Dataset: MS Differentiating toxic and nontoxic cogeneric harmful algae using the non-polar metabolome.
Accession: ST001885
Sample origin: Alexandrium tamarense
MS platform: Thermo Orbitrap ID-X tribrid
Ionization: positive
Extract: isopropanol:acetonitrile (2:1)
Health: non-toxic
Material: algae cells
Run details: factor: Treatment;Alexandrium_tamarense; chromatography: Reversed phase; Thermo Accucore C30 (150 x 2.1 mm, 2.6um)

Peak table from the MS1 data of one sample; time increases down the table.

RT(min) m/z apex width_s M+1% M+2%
2.42 266.173 3.7e5 3 - -
2.42 862.582 3.4e5 3 - -
2.42 826.569 3.4e5 4 - -
2.43 408.308 3.4e6 5 23 -
2.43 940.651 1.7e6 4 - -
2.43 338.342 1.1e6 13 23 -
2.43 812.589 8.4e5 4 61 -
2.43 828.562 7.5e5 7 49 -
2.43 714.605 7.3e5 4 70 -
2.43 738.552 6.2e5 3 57 -
2.43 847.553 5.3e5 2 - -
2.43 173.449 4.9e5 6 - -
2.43 250.178 4.5e5 4 - -
2.43 942.657 4.0e5 3 - -
2.43 970.661 3.9e5 4 68 -
2.43 465.355 3.3e5 3 - -
2.44 643.436 3.2e6 3 45 -
2.44 900.599 2.7e6 3 65 -
2.44 625.425 2.0e6 9 50 -
2.44 686.541 2.0e6 3 34 8
2.44 364.342 1.8e6 3 17 -
2.44 228.196 1.3e6 4 - -
2.44 565.404 9.2e5 4 46 -
2.44 628.195 9.1e5 3 35 29
2.44 880.594 8.4e5 3 60 54
2.44 369.298 8.1e5 3 - -
2.44 740.552 7.3e5 3 51 -
2.44 760.536 7.2e5 3 - -
2.44 714.390 4.5e5 3 - -
2.44 829.529 4.3e5 6 - -
2.44 582.458 4.2e5 3 - -
2.44 226.180 3.4e5 3 - -
2.45 932.601 2.4e6 3 69 36
2.45 937.557 2.3e6 3 52 31
2.45 798.573 1.6e6 7 67 -
2.45 347.316 1.4e6 3 27 -
2.45 732.616 6.6e5 6 - -
2.45 829.542 5.8e5 3 73 -
2.45 706.432 5.2e5 3 54 -
2.45 766.525 3.8e5 3 - -
2.45 654.437 3.6e5 4 - -
2.45 702.479 3.3e5 2 - -
2.46 642.515 2.4e6 3 37 -
2.46 774.552 1.1e6 3 49 16
2.46 960.633 8.1e5 3 56 32
2.46 430.353 5.8e5 2 31 -
2.46 392.373 4.9e5 3 - -
2.47 778.525 2.9e6 3 46 13
2.47 800.567 2.4e6 4 55 -
2.47 926.635 2.1e6 4 68 20
2.47 728.425 1.3e6 3 33 -
2.47 608.473 4.7e5 3 - -
2.47 798.479 4.3e5 4 - -
2.47 487.447 4.0e5 8 - -
2.47 610.489 3.6e5 3 - -
2.48 598.489 3.2e6 3 28 -
2.48 866.578 2.6e6 3 53 10
2.48 742.526 1.7e6 3 50 12
2.48 696.526 1.3e6 3 38 -
2.48 978.666 1.3e6 3 68 -
2.48 384.347 6.7e5 12 - -
2.48 868.630 6.5e5 3 55 -
2.48 704.510 6.4e5 3 29 -
2.48 746.521 5.9e5 4 75 -
2.48 665.418 4.3e5 6 45 -
2.48 918.630 3.8e5 3 89 -
2.48 471.452 3.4e5 8 - -
2.48 681.434 3.3e5 3 - -
2.49 664.478 2.6e6 3 49 9
2.49 902.395 9.2e5 3 57 17
2.49 930.426 6.9e5 3 47 -
2.49 972.473 5.2e5 3 - -
2.49 816.599 4.4e5 4 60 -
2.49 409.452 3.8e5 3 - -
2.49 986.489 3.4e5 3 57 -
2.50 688.494 9.1e5 4 52 -
2.50 713.462 5.5e5 3 - -
2.50 715.460 4.9e5 3 52 -
2.50 660.462 4.3e5 8 66 -
2.50 844.437 4.0e5 3 41 -
2.50 406.217 1.8e6 10 - -
2.50 566.463 7.7e5 3 33 -
2.51 786.552 3.1e6 8 43 -
2.51 652.500 1.6e6 3 44 -
2.51 862.604 1.3e6 12 71 -
2.51 844.594 1.0e6 8 59 -
2.51 473.431 8.0e5 8 32 -
2.51 784.476 7.5e5 3 39 10
2.51 429.405 5.8e5 8 - -
2.51 244.191 5.3e5 4 - -
2.51 861.566 4.0e5 4 - -
2.52 431.384 3.0e6 8 32 -
2.52 756.541 2.7e6 3 50 16
2.52 941.654 8.8e5 4 - -
2.52 868.570 5.2e5 7 - -
2.52 749.439 3.7e5 3 53 -
2.52 752.510 3.7e5 3 46 -
2.53 964.651 2.2e6 3 59 23
2.53 854.614 1.3e6 4 62 15
2.53 780.541 7.7e5 3 56 -
